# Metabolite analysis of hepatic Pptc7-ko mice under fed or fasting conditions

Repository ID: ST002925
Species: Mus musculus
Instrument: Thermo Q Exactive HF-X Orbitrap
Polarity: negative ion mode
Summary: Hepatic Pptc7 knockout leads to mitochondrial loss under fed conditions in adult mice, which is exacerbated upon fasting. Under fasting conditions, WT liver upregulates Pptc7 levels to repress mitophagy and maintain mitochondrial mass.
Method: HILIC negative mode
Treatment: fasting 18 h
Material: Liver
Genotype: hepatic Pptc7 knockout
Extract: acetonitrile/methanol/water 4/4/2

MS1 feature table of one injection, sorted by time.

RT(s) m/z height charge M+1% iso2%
1093 136.990 2.4e6 - - -
1094 155.125 8.8e5 - - -
1094 173.103 6.9e5 - - -
1095 154.966 7.5e5 - - -
1098 76.969 9.6e5 - - -
1099 155.128 8.8e5 - - -
1099 173.107 6.5e5 - - -
1099 140.985 1.3e6 - - -
1099 88.987 1.1e6 - - -
1099 172.915 5.7e5 - - -
1103 120.037 8.1e5 - - -
1103 154.967 7.5e5 - - -
1105 155.035 7.8e5 - - -
1107 172.999 5.8e5 - - -
1107 154.876 1.5e6 - - -
1107 172.810 1.1e6 - - -
1107 140.908 7.6e5 - - -
1107 232.694 5.7e5 - - -
1107 173.102 5.7e5 - - -
1107 155.128 5.5e5 - - -
1108 74.024 6.4e5 - - -
1113 120.037 8.4e5 - - -
1114 155.038 6.4e5 - - -
1114 172.917 5.2e5 - - -
1114 96.976 7.0e5 - - -
1115 120.037 7.8e5 - - -
1117 91.029 1.0e6 - - -
1119 154.876 1.5e6 - - -
1119 172.810 1.1e6 - - -
1119 140.907 7.3e5 - - -
1119 232.694 6.0e5 - - -
1119 173.103 5.3e5 - - -
1120 304.188 5.3e5 - - -
1120 230.151 5.2e5 - - -
1123 140.985 1.3e6 - - -
1123 172.914 5.4e5 - - -
1123 136.990 2.3e6 - - -
1124 155.038 6.7e5 - - -
1127 136.935 5.5e5 - - -
1130 87.008 5.4e5 - - -
1131 154.964 7.5e5 - - -
1132 154.876 1.6e6 - - -
1132 172.810 1.2e6 - - -
1132 155.128 7.3e5 - - -
1132 232.694 6.2e5 - - -
1132 173.107 5.2e5 - - -
1134 95.979 1.3e6 - - -
1134 157.005 2.3e6 - - -
1136 140.985 1.3e6 - - -
1136 154.966 7.9e5 - - -
1136 172.915 5.9e5 - - -
1136 155.124 8.9e5 - - -
1136 173.102 6.3e5 - - -
1139 140.985 1.1e6 - - -
1141 75.008 6.5e5 - - -
1142 172.997 5.5e5 - - -
1142 234.983 6.1e5 - - -
1143 88.987 1.3e6 - - -
1143 140.985 1.1e6 - - -
1146 156.004 3.7e6 - - -
1146 120.037 7.8e5 - - -
1146 155.124 5.8e5 - - -
1147 95.979 1.4e6 - - -
1148 76.969 8.9e5 - - -
1149 172.917 5.8e5 - - -
1152 254.961 3.2e6 - - -
1152 155.036 7.9e5 - - -
1152 172.998 5.8e5 - - -
1153 134.046 1.8e6 - - -
1153 154.967 7.4e5 - - -
1153 124.039 5.2e5 - - -
1154 120.037 7.9e5 - - -
1156 87.008 5.8e5 - - -
1158 95.979 1.2e6 - - -
1160 95.979 1.2e6 - - -
1161 136.990 2.3e6 - - -
1161 140.985 1.1e6 - - -
1161 120.037 7.9e5 - - -
1162 155.128 7.0e5 - - -
1167 140.985 1.3e6 - - -
1167 154.965 7.5e5 - - -
1167 172.915 5.4e5 - - -
1169 88.987 1.2e6 - - -
1169 120.037 7.4e5 - - -
1170 155.124 7.8e5 - - -
1170 140.908 9.3e5 - - -
1170 232.694 6.5e5 - - -
1171 76.969 9.3e5 - - -
1172 88.987 1.1e6 - - -
1173 136.990 2.1e6 - - -
1174 155.128 1.0e6 - - -
1174 173.107 6.9e5 - - -
1175 155.038 5.3e5 - - -
1181 88.987 1.2e6 - - -
1181 99.006 6.9e5 - - -
1182 155.124 1.3e6 - - -
1182 173.102 8.7e5 - - -
1182 141.123 7.1e5 - - -
1184 232.694 6.7e5 - - -
1184 88.987 1.2e6 - - -
